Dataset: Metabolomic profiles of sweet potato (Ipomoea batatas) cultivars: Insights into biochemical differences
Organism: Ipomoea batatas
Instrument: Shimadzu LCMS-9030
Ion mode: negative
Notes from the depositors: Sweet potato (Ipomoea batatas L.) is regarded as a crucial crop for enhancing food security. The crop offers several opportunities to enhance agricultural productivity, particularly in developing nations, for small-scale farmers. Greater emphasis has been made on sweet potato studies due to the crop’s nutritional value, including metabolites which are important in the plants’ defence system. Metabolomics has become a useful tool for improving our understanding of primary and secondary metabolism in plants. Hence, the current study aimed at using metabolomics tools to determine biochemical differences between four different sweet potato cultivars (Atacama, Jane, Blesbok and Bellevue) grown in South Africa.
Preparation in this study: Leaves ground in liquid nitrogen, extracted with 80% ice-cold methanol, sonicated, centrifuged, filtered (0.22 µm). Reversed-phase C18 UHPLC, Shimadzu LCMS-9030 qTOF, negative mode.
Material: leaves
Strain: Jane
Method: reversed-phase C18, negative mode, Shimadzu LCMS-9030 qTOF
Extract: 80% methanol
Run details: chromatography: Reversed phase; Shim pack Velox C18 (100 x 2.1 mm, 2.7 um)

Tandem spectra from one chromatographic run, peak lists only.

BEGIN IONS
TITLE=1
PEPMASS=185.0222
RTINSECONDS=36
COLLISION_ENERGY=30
110.985 999
END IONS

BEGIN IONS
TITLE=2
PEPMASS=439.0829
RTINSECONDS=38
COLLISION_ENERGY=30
191.055 999
331.163 443
END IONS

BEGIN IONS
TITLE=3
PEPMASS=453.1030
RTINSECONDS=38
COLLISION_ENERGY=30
110.985 999
317.053 179
END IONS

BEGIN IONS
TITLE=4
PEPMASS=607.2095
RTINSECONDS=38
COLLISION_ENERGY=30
191.056 999
END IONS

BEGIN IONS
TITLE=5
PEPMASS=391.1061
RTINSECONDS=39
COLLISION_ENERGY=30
173.044 34
199.042 26
217.052 71
225.009 26
259.063 38
391.106 999
END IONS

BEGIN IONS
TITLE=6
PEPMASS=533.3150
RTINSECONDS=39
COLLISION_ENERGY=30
191.056 999
END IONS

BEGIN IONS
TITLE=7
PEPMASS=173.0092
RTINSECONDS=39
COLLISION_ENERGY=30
133.954 999
END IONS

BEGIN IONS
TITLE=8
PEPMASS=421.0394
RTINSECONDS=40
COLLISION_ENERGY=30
111.008 454
129.018 44
191.020 208
191.056 999
END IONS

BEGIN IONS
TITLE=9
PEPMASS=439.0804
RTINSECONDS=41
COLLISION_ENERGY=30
345.576 999
END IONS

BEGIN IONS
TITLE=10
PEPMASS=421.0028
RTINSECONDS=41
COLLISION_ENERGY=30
111.008 715
129.018 37
173.009 46
191.020 360
191.056 999
END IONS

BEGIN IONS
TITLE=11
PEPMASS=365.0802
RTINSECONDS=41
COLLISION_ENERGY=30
110.986 222
173.047 76
185.022 275
191.056 999
217.048 58
END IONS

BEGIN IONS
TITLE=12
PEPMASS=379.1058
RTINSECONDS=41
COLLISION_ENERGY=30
110.985 236
191.056 856
217.052 999
289.072 832
379.103 564
END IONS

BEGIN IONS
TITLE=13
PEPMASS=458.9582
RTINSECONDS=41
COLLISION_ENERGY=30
111.009 999
191.020 537
191.057 777
287.025 284
END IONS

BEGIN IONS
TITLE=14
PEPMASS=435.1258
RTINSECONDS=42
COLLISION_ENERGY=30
111.009 46
191.056 999
END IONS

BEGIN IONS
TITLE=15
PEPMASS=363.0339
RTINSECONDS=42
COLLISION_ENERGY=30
111.008 999
115.003 916
129.017 197
133.014 623
191.056 530
END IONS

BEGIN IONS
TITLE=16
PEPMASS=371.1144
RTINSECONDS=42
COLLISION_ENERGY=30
127.039 44
135.044 42
173.045 34
191.056 999
END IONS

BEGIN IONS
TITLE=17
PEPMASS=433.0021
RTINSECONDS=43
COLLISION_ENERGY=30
111.008 999
191.020 481
203.019 527
END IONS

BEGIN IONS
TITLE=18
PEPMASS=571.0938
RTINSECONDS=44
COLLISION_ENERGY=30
184.988 109
228.976 999
333.743 60
END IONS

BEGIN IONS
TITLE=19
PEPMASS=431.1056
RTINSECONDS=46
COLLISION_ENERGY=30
131.275 999
145.151 904
END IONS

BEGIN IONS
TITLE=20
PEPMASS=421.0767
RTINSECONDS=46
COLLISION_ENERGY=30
111.008 796
129.019 57
173.010 113
191.020 351
191.056 999
END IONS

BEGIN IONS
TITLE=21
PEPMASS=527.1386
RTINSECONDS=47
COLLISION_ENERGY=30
110.984 185
152.995 61
185.022 999
END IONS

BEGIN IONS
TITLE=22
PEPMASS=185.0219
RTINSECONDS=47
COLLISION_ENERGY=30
110.984 999
END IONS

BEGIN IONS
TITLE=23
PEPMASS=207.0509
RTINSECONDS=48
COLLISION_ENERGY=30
109.029 999
END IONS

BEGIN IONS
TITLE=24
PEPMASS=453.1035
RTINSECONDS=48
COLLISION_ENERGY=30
110.985 999
317.055 549
317.656 227
END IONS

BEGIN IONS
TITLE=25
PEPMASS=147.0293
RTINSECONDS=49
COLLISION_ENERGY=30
103.635 999
END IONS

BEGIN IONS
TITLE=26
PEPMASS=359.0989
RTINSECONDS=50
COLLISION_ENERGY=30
135.045 999
END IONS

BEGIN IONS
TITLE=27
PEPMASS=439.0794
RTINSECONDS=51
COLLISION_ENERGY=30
191.056 999
END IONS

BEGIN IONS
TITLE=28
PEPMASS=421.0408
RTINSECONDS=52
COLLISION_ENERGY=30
111.008 516
191.019 224
191.056 999
END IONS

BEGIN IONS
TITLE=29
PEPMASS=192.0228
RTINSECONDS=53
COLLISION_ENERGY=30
111.007 999
END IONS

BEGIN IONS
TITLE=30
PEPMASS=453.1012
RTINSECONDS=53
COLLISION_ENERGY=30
110.984 999
306.923 426
317.054 718
END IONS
